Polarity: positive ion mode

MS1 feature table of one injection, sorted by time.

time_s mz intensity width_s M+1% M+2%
133 334.163 1.0e4 2 18 -
133 297.169 3.4e4 2 32 -
133 446.260 5.4e3 2 - -
133 228.100 5.3e3 1 - -
134 517.261 1.2e4 2 24 -
134 384.183 1.0e4 2 38 -
134 729.413 5.6e3 2 34 -
134 413.197 5.1e3 2 - -
134 302.195 2.2e4 2 15 -
134 485.356 1.3e4 2 - -
134 257.975 5.7e3 9 - -
135 272.936 6.0e3 8 - -
135 206.048 9.7e3 2 - -
136 255.945 1.1e4 11 - -
136 270.195 6.3e3 2 - -
136 312.190 6.0e3 1 - -
136 364.718 5.8e3 3 - -
136 229.155 3.4e4 2 - -
136 296.136 2.0e4 1 - -
136 236.073 5.5e3 3 - -
136 318.175 1.2e4 2 49 -
136 231.907 4.9e3 26 - -
137 476.757 1.5e4 2 48 -
137 253.118 8.6e3 3 - -
137 366.191 1.1e4 2 54 -
137 340.685 6.4e3 3 33 -
137 557.787 5.0e3 3 64 -
138 239.149 9.9e3 3 - -
138 142.976 2.5e4 23 - -
138 298.097 1.7e4 4 13 -
138 136.061 5.4e3 5 - -
138 139.018 8.4e3 128 - -
138 375.186 8.4e3 2 - -
139 571.912 5.2e3 2 - -
140 348.176 1.1e4 3 18 -
140 346.220 9.0e3 2 - -
140 229.155 8.9e3 3 - -
140 289.049 4.3e4 2 17 -
140 485.358 3.5e4 2 23 -
140 243.184 1.6e4 2 - -
140 284.071 1.4e4 2 - -
140 447.132 3.9e4 2 22 -
140 130.065 3.9e4 2 14 -
140 178.134 3.0e4 2 - -
140 243.044 2.6e4 2 - -
140 160.076 1.9e4 2 - -
140 306.038 1.7e4 3 - -
140 91.054 1.1e4 2 - -
140 373.001 1.0e4 2 16 -
140 341.011 8.7e3 2 - -
140 302.082 7.6e3 3 - -
140 689.172 6.9e3 2 - -
140 622.328 6.2e3 2 - -
141 389.202 1.1e4 2 17 -
141 273.071 7.6e3 2 - -
141 622.078 5.1e3 2 96 -
141 261.143 2.5e4 2 - -
141 416.247 8.7e3 2 - -
141 474.753 7.2e3 2 - -
141 654.094 6.2e3 3 86 -
141 376.171 5.8e3 3 - -
141 366.189 5.0e3 2 64 -
142 654.343 7.3e3 2 - -
142 590.313 7.0e3 3 - -
142 523.673 5.4e3 3 - -
142 386.627 7.2e3 2 - -
142 734.300 5.3e3 2 - -
143 441.332 8.2e3 2 25 -
143 577.259 7.9e3 2 - -
143 410.226 6.0e3 2 50 -
143 239.966 5.3e3 4 - -
143 475.253 8.7e3 3 53 -
143 418.230 8.1e3 2 - -
143 475.502 7.4e3 3 - -
143 633.338 5.8e3 2 83 -
143 551.066 5.0e3 2 34 -
143 228.591 6.2e3 2 - -
143 532.780 6.9e3 3 - -
143 532.529 6.6e3 3 70 -
143 332.183 5.8e3 2 - -
144 507.520 7.3e3 2 35 -
144 507.269 7.1e3 2 - -
144 413.141 1.4e4 2 - -
144 437.259 8.8e3 2 44 -
144 564.795 7.9e3 2 - -
144 564.543 5.5e3 2 82 -
144 521.285 9.7e3 2 52 -
144 565.043 5.0e3 2 - -
145 341.858 5.8e3 3 65 -
145 390.186 9.4e3 2 18 -
145 132.101 8.2e3 2 - -
145 244.117 5.3e3 2 - -
146 362.192 1.3e4 2 15 -
146 231.169 8.6e3 2 - -
146 283.175 1.7e4 2 - -
147 316.212 2.2e4 2 19 -
148 418.200 7.5e3 2 38 -
148 434.875 6.3e3 2 74 -
149 470.720 7.5e3 2 - -
149 471.213 6.3e3 2 - -
149 691.385 5.7e3 2 98 -
149 257.979 5.3e3 3 - -
149 458.551 1.2e4 2 - -
149 458.891 1.0e4 2 - -
149 301.118 6.3e3 4 - -
149 118.122 5.2e3 5 - -
149 477.560 5.0e3 2 66 -
149 384.772 1.2e4 2 44 -
149 286.175 6.4e3 3 - -
150 760.882 1.3e4 3 36 -
150 174.021 8.0e3 2 - -
150 779.854 5.4e3 3 90 -
150 520.240 1.7e4 3 79 -
150 257.184 6.2e3 3 - -
150 208.096 7.0e3 2 - -
151 198.940 1.5e4 1 18 -
151 318.878 1.2e4 1 - -
151 188.919 1.1e4 2 - -
151 151.035 9.0e3 15 - -
151 273.955 9.0e3 31 - -
151 136.076 8.9e3 1 - -
151 100.112 8.4e3 2 - -
151 231.908 7.5e3 6 - -
151 77.038 6.5e3 2 - -
151 585.375 8.0e3 2 - -
152 765.368 2.6e4 2 69 -
152 523.233 2.6e4 2 80 -
152 392.677 2.0e4 2 - -
152 392.929 1.7e4 2 - -
152 120.080 7.6e3 3 - -
152 517.909 6.4e3 2 88 -
152 535.883 6.1e3 2 76 -
152 174.076 5.9e3 2 - -
152 784.347 5.6e3 2 44 -
152 295.130 3.4e4 2 14 -
152 166.087 5.5e3 2 - -
153 396.873 1.3e4 2 61 -
153 437.752 7.4e3 2 45 -
153 820.906 6.5e3 2 84 -
153 130.159 9.0e3 3 - -
153 560.255 8.3e3 2 88 -
153 588.781 5.0e3 2 39 -
153 327.202 2.5e4 2 - -
153 344.227 1.6e4 2 14 -
154 500.263 7.6e3 3 63 -
154 500.429 7.6e3 2 - -
154 600.115 7.4e3 2 - -
154 600.317 6.2e3 2 - -
154 396.176 5.4e3 2 - -
154 599.916 5.2e3 2 - -
154 239.966 6.1e3 10 - -
154 464.846 5.0e3 2 - -
154 547.755 7.3e3 3 22 -
154 118.122 5.0e3 4 - -
155 547.760 6.9e3 2 69 -
155 358.197 2.0e4 2 17 -
156 246.170 4.3e4 2 11 -
156 583.277 6.6e3 2 62 -
156 144.103 9.7e3 2 - -
156 212.090 8.8e3 2 - -
156 135.044 6.6e3 2 - -
156 287.090 5.1e3 2 - -
156 660.633 4.2e4 2 6 -
156 594.315 3.9e4 2 - -
156 770.568 3.8e4 2 119 -
156 594.435 3.6e4 2 - -
156 661.062 3.2e4 2 - -
156 771.070 3.1e4 2 - -
156 594.185 2.8e4 2 54 -
156 594.565 2.7e4 2 - -
156 578.304 2.6e4 2 - -
156 678.785 2.6e4 2 34 -
156 791.739 2.3e4 2 66 -
156 578.430 2.2e4 2 - -
156 661.201 2.2e4 2 - -
156 950.291 2.1e4 2 9 -
156 578.180 1.8e4 2 51 -
156 950.696 1.4e4 2 - -
156 770.401 1.4e4 2 65 -
156 924.879 1.3e4 2 - -
156 924.675 1.3e4 3 - -
156 993.703 1.2e4 2 - -
156 661.346 1.1e4 2 - -
156 924.476 1.1e4 2 - -
156 587.312 9.9e3 2 - -
156 993.304 9.8e3 2 37 -
156 684.487 8.9e3 2 - -
156 269.079 8.9e3 2 - -
156 950.888 8.5e3 2 - -
156 715.502 8.3e3 2 - -
156 925.078 8.2e3 3 - -
156 777.057 8.2e3 2 - -
156 957.879 7.3e3 3 - -
156 684.774 7.2e3 2 - -
156 715.362 7.1e3 3 - -
156 621.070 6.7e3 2 - -
156 684.351 6.5e3 3 - -
156 776.892 6.4e3 2 114 -
156 695.500 6.1e3 2 - -
156 715.214 6.0e3 2 - -
156 957.677 6.0e3 2 - -
156 695.362 6.0e3 2 - -
156 695.216 5.7e3 2 - -
156 777.392 5.6e3 2 - -
156 594.934 5.4e3 2 - -
156 925.279 5.2e3 2 - -
156 939.085 5.0e3 3 - -
156 695.071 4.9e3 2 - -
156 679.500 3.7e4 2 - -
156 827.925 3.7e4 2 143 -
156 828.422 3.5e4 2 - -
156 710.365 3.1e4 2 - -
156 670.923 2.5e4 2 - -
156 671.066 2.2e4 3 - -
156 621.449 2.1e4 2 - -
156 782.575 2.1e4 2 - -
156 709.649 2.1e4 2 29 -
156 621.321 2.1e4 2 - -
156 679.643 2.0e4 2 - -
156 670.782 1.9e4 2 16 -
156 710.507 1.8e4 2 - -
156 621.197 1.7e4 2 59 -
156 671.210 1.6e4 2 - -
156 950.089 1.6e4 2 29 -
156 782.407 1.6e4 2 117 -
156 798.403 1.5e4 2 - -
156 621.574 1.5e4 2 - -
156 578.558 1.4e4 2 - -
156 782.908 1.3e4 2 - -
156 993.502 1.3e4 2 14 -
156 827.749 1.2e4 2 - -
156 950.684 1.2e4 3 - -
156 547.175 1.1e4 2 23 -
156 594.064 1.1e4 3 - -
156 828.759 1.1e4 2 - -
156 671.353 1.0e4 2 - -
156 798.235 1.0e4 2 121 -
156 594.814 9.9e3 3 - -
156 642.478 9.7e3 2 - -
156 834.414 9.7e3 2 86 -
156 587.183 9.3e3 3 37 -
156 993.898 8.7e3 3 - -
156 642.623 8.6e3 3 - -
156 684.632 8.4e3 2 - -
156 798.745 8.4e3 2 - -
156 834.248 8.1e3 2 137 -
156 749.228 8.0e3 3 95 -
156 642.765 7.9e3 2 - -
156 670.638 7.9e3 2 34 -
156 578.056 7.3e3 2 - -
156 697.502 7.2e3 2 - -
156 587.437 6.8e3 2 - -
156 958.081 6.4e3 3 - -
156 715.647 6.3e3 2 - -
156 949.888 6.2e3 2 - -
156 994.103 6.2e3 2 - -
156 782.242 6.1e3 2 - -
156 621.824 6.1e3 3 - -
156 448.194 6.0e3 2 - -
156 789.067 5.8e3 2 - -
156 749.729 5.6e3 3 - -
156 562.172 5.3e3 2 - -
156 697.359 5.2e3 3 - -
157 652.807 2.0e4 2 65 -
157 782.740 1.7e4 3 - -
157 749.393 9.7e3 3 69 -
157 642.338 9.4e3 2 - -
157 783.070 8.3e3 3 - -
157 749.556 8.2e3 2 - -
157 587.062 6.7e3 2 67 -
157 938.887 5.6e3 2 - -
157 562.297 5.2e3 2 - -
157 442.592 1.5e4 2 71 -
158 383.896 1.0e4 2 68 -
158 593.063 6.2e3 2 - -
158 575.340 6.0e3 2 63 -
158 677.788 5.3e3 2 - -
158 285.203 1.3e4 1 32 -
158 320.125 1.1e4 2 - -
158 677.501 8.8e3 2 - -
158 677.641 7.9e3 2 - -
158 790.240 7.1e3 2 - -
158 592.939 6.8e3 2 - -
158 677.351 6.5e3 2 - -
158 790.403 5.9e3 3 - -
159 455.267 5.7e3 2 - -
159 231.907 4.9e3 3 - -
160 393.210 3.2e4 2 14 -
160 388.253 2.6e4 2 14 -
160 371.227 1.4e4 2 16 -
160 466.299 5.1e3 2 - -
160 519.763 5.2e3 2 - -
160 667.095 2.3e4 2 - -
160 666.842 1.5e4 2 105 -
160 667.594 9.0e3 2 - -
160 272.933 6.8e3 26 - -
160 599.393 5.6e3 2 - -
161 699.355 6.3e3 2 - -
161 687.317 5.0e3 2 58 -
161 728.382 6.1e3 2 - -
161 399.125 5.7e3 2 - -
161 624.326 4.9e3 3 - -
161 417.453 1.5e4 2 51 -
161 377.144 1.4e4 2 - -
161 417.703 1.2e4 2 28 -
161 814.916 8.3e3 2 83 -
161 537.616 5.2e3 2 91 -
161 556.263 1.0e4 2 84 -
162 147.091 1.3e4 4 12 -
162 777.886 1.9e4 2 49 -
162 541.287 8.0e3 2 60 -
162 215.125 7.8e3 3 - -
162 272.936 7.0e3 3 - -
162 766.564 5.9e3 2 - -
162 330.205 5.5e3 3 - -
162 948.963 5.4e3 3 - -
162 504.585 4.9e3 2 72 -
162 758.974 2.3e4 2 7 -
162 758.771 2.1e4 2 - -
162 759.176 1.9e4 2 - -
162 759.375 1.2e4 2 - -
162 777.636 1.1e4 2 136 -
162 948.215 1.0e4 2 91 -
162 948.457 1.0e4 2 14 -
162 758.573 9.8e3 2 57 -
162 766.363 5.0e3 2 - -
163 346.197 6.3e3 2 25 -
163 516.306 6.7e3 2 47 -
164 735.966 6.4e3 3 - -
164 524.608 5.4e3 2 - -
164 736.361 5.3e3 3 - -
164 118.122 5.7e3 11 - -
164 394.874 5.1e3 2 - -
164 414.216 6.3e3 2 - -
165 447.568 6.4e3 2 68 -
165 432.281 3.2e4 2 16 -
165 437.236 2.8e4 2 16 -
165 300.199 2.3e4 2 33 -
165 538.783 1.4e4 2 38 -
165 538.533 1.2e4 2 83 -
165 415.253 1.0e4 2 - -
165 278.116 7.2e3 2 - -
166 599.390 4.4e4 2 31 6
166 236.999 4.9e3 17 - -
166 525.868 1.6e4 2 - -
166 526.067 1.4e4 2 - -
166 525.663 1.1e4 2 12 -
166 657.080 9.7e3 2 40 -
166 656.831 7.0e3 2 117 -
166 343.129 8.4e3 2 - -
166 526.273 7.3e3 2 - -
167 397.227 2.3e4 2 44 -
167 545.293 5.2e3 3 - -
167 248.223 1.9e4 2 - -
167 442.927 2.0e4 2 70 -
167 441.788 1.0e4 2 50 -
167 663.885 8.5e3 2 69 -
167 882.566 6.3e3 2 53 -
167 328.223 1.2e4 3 17 -
168 555.360 5.2e3 2 - -
168 245.138 4.9e3 2 - -
168 462.254 1.2e4 2 - -
168 447.598 9.0e3 2 55 -
168 422.735 8.4e3 2 49 -
168 447.928 5.5e3 3 60 -
168 231.907 5.7e3 9 - -
169 272.933 7.0e3 9 - -
169 433.985 2.6e4 2 51 -
169 434.233 2.5e4 2 - -
169 469.257 1.0e4 2 56 -
169 443.470 9.3e3 2 43 -
169 590.955 9.0e3 2 98 -
169 118.066 5.5e3 2 - -
169 585.630 4.9e3 2 104 -
169 429.732 1.2e4 2 - -
169 429.480 1.2e4 2 51 -
169 443.720 7.4e3 2 - -
169 557.301 5.5e3 3 80 -
169 866.949 5.1e3 2 102 -
170 481.262 1.7e4 2 - -
170 476.305 2.5e4 2 18 -
171 272.936 7.3e3 4 - -
171 307.483 1.3e4 3 25 -
171 451.745 9.0e3 2 - -
171 601.984 7.4e3 2 114 -
171 451.990 7.3e3 2 31 -
171 431.998 6.2e3 3 - -
171 215.092 5.2e3 79 - -
172 433.941 9.3e3 2 52 -
172 434.194 9.2e3 2 - -
172 847.893 5.7e3 2 77 -
172 578.251 7.3e3 2 84 -
172 469.501 4.5e4 2 58 -
172 625.663 2.0e4 2 103 -
172 470.251 1.2e4 2 - -
172 478.988 6.2e3 2 62 -
172 479.239 6.0e3 2 - -
173 520.803 4.7e4 2 57 -
173 393.955 1.5e4 2 - -
173 402.687 1.2e4 2 38 -
